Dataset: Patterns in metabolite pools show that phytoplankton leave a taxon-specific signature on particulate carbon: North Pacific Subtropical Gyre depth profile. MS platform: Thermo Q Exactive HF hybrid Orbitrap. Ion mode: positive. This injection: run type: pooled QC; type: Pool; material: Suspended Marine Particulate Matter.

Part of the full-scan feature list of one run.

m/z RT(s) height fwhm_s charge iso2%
305.157 98 1.3e6 3 1 -
194.068 98 8.1e5 3 1 -
114.092 98 9.1e6 5 1 -
95.050 100 3.3e6 1 - -
195.123 101 5.4e6 1 1 -
95.050 101 3.5e6 2 - -
127.039 101 2.4e6 1 - -
95.050 106 3.7e6 13 - -
127.039 108 1.2e6 1 - -
149.023 112 1.1e6 9 1 -
127.039 114 2.1e6 2 - -
195.123 114 2.8e6 3 1 -
205.097 116 4.0e6 3 1 -
188.071 116 2.7e6 3 1 -
95.050 119 3.5e6 7 - -
127.039 122 1.2e6 1 - -
95.050 126 3.3e6 5 - -
95.050 130 3.0e6 6 - -
127.039 138 2.1e6 1 - -
127.039 140 2.6e6 1 - -
195.123 140 1.9e6 1 1 2
165.133 142 4.9e6 3 1 -
149.109 142 1.9e6 3 1 -
127.039 142 1.8e6 1 - -
136.062 142 1.4e6 3 - -
148.106 142 1.7e7 3 1 1
147.100 142 1.3e6 3 - -
127.039 143 4.0e6 1 - -
111.044 143 9.7e5 1 - -
109.029 143 8.2e5 1 - -
95.050 147 3.9e6 74 - -
127.039 152 1.6e6 1 - -
113.964 153 1.1e6 173 - -
127.039 158 6.2e6 1 1 -
195.123 158 2.1e6 2 1 -
111.044 158 1.2e6 1 - -
228.069 159 9.4e5 191 - -
109.029 159 8.0e5 1 - -
136.062 163 1.4e6 1 - -
127.039 169 1.8e6 1 - -
129.066 176 1.3e6 167 - -
271.115 179 1.9e6 4 1 -
249.133 179 1.2e6 4 1 -
294.191 179 1.0e6 4 1 -
266.160 179 8.6e5 4 1 -
185.115 181 1.1e6 5 1 -
163.133 182 2.5e6 13 1 -
131.082 183 3.8e6 165 - -
147.077 183 8.8e5 119 - -
98.072 189 1.6e6 188 - -
103.087 189 1.4e6 166 - -
117.066 189 1.0e6 170 - -
127.039 192 1.5e6 1 - -
119.082 192 1.2e6 176 1 -
136.062 192 1.1e6 2 - -
99.056 200 1.4e6 190 - -
142.098 200 8.9e5 159 - -
127.039 201 2.0e6 1 - -
127.039 205 7.8e5 1 - -
151.035 207 4.5e7 1 1 14
123.041 207 2.7e7 1 1 15
94.046 207 1.7e7 1 - -
152.036 207 5.1e6 1 - -
128.019 207 3.7e6 1 - -
110.009 207 3.3e6 1 - -
95.044 207 2.7e6 1 - -
125.986 207 2.7e6 1 - -
164.067 207 2.6e6 2 1 11
180.073 207 2.3e6 1 - -
94.546 207 2.1e6 2 - -
94.547 207 1.3e6 1 - -
100.025 207 8.9e5 1 - -
101.071 211 3.7e6 201 - -
126.103 211 2.7e6 173 1 -
111.092 211 1.8e6 174 - -
124.087 211 1.8e6 181 1 -
140.082 211 1.2e6 173 1 -
128.118 211 1.2e6 170 - -
127.039 215 2.7e6 1 - -
136.062 215 1.3e6 2 - -
111.045 215 8.0e5 1 - -
95.050 215 2.6e6 11 - -
95.050 220 1.8e6 2 - -
95.050 222 1.8e6 3 - -
136.062 225 8.6e5 2 1 -
217.107 225 8.3e5 2 1 -
95.050 225 2.2e6 4 - -
127.039 225 8.5e5 2 - -
95.050 229 2.3e6 9 - -
127.039 229 1.2e6 1 - -
127.039 236 6.0e6 1 - -
136.062 236 2.0e6 1 1 -
111.044 236 1.9e6 1 - -
141.047 236 7.8e5 1 1 -
127.039 241 3.6e6 1 - -
95.050 241 2.3e6 17 - -
136.062 241 1.2e6 3 - -
111.044 241 9.4e5 1 - -
199.988 246 1.4e6 50 - -
383.153 254 3.3e6 2 1 3
460.276 255 1.7e6 3 1 3
95.050 257 1.2e6 8 - -
127.039 258 1.5e6 1 - -
136.062 258 1.2e6 2 1 -
199.988 260 1.2e6 3 - -
136.062 267 1.4e6 1 - -
127.039 267 1.3e6 1 - -
95.050 267 1.3e6 39 - -
199.988 268 1.2e6 10 - -
127.039 269 3.0e6 1 - -
136.062 269 1.4e6 2 1 -
127.039 272 1.8e6 1 - -
199.988 273 1.2e6 5 - -
127.039 275 8.5e5 1 - -
338.181 275 6.9e6 3 1 1
343.137 275 6.0e6 3 1 2
366.213 275 2.4e6 2 1 2
321.155 275 1.5e6 3 1 -
127.039 281 2.0e6 1 - -
136.062 281 1.2e6 2 - -
181.102 296 3.4e6 5 1 2
127.039 299 2.0e6 1 - -
135.097 299 1.4e6 7 - -
532.297 301 1.0e6 3 1 4
136.062 301 8.9e5 2 - -
95.050 311 9.3e5 40 - -
136.062 314 9.2e5 3 - -
127.039 323 1.4e6 1 - -
136.062 325 1.1e6 2 1 -
127.039 325 1.1e6 1 - -
136.062 337 9.5e5 3 - -
127.039 337 8.6e5 1 - -
111.021 341 1.3e6 1 - -
136.062 352 1.5e6 1 - -
345.861 353 7.7e5 4 - -
102.034 354 1.5e7 253 1 2
111.021 354 9.2e6 5 - -
139.018 354 8.0e6 266 - -
131.534 354 6.0e6 5 - -
167.013 354 5.2e6 11 1 -
199.988 354 4.4e6 2 - -
112.018 354 3.7e6 5 - -
303.884 354 2.7e6 4 1 -
109.522 354 2.5e6 6 - -
132.531 354 2.2e6 5 - -
208.040 354 2.1e6 9 1 -
172.957 354 1.9e6 5 - -
184.986 354 1.9e6 5 - -
171.993 354 1.9e6 6 - -
181.015 354 1.5e6 4 - -
153.994 354 1.4e6 6 - -
170.469 354 1.4e6 4 - -
102.536 354 1.3e6 242 - -
123.049 354 1.1e6 41 - -
287.397 354 1.0e6 4 - -
215.980 354 8.6e5 5 1 13
270.910 354 7.7e5 4 2 -
199.988 355 4.2e6 4 - -
158.986 355 1.9e6 5 1 -
180.045 355 1.7e6 360 - -
111.039 355 1.1e6 3 - -
508.829 355 9.5e5 4 1 -
196.017 356 8.1e6 5 1 11
113.964 356 3.0e6 5 1 10
224.012 356 3.0e6 5 1 32
169.977 356 3.0e6 6 1 -
139.988 356 2.8e6 4 - -
141.984 356 9.4e5 4 - -
155.991 356 8.8e5 5 - -
110.020 356 5.5e7 5 - -
154.990 356 4.1e7 5 1 12
182.985 356 1.8e7 5 1 -
94.046 356 6.3e6 5 1 -
110.522 356 4.7e6 5 - -
164.067 356 3.7e6 5 1 13
123.041 356 3.6e6 5 1 12
109.023 356 3.3e6 5 - -
213.983 356 2.9e6 5 1 -
152.995 356 2.6e6 5 1 -
151.035 356 2.5e6 5 1 12
130.534 356 2.2e6 5 - -
98.513 356 2.2e6 5 - -
196.048 356 1.9e6 6 2 -
138.995 356 1.3e6 5 1 -
110.521 356 1.2e6 5 - -
328.916 356 1.1e6 3 1 10
180.990 356 9.6e5 5 1 -
95.044 356 1.0e6 5 - -
94.546 356 9.3e5 5 - -
110.519 356 7.7e5 5 - -
191.070 358 1.0e6 4 1 -
514.287 360 8.9e5 3 - -
199.988 360 4.8e6 4 1 -
224.012 360 2.7e6 1 1 26
156.991 360 1.9e6 1 - -
303.884 360 1.6e6 2 - -
184.986 360 1.1e6 1 - -
192.062 360 9.1e5 1 - -
170.469 361 9.4e5 1 - -
136.062 361 2.0e6 2 1 -
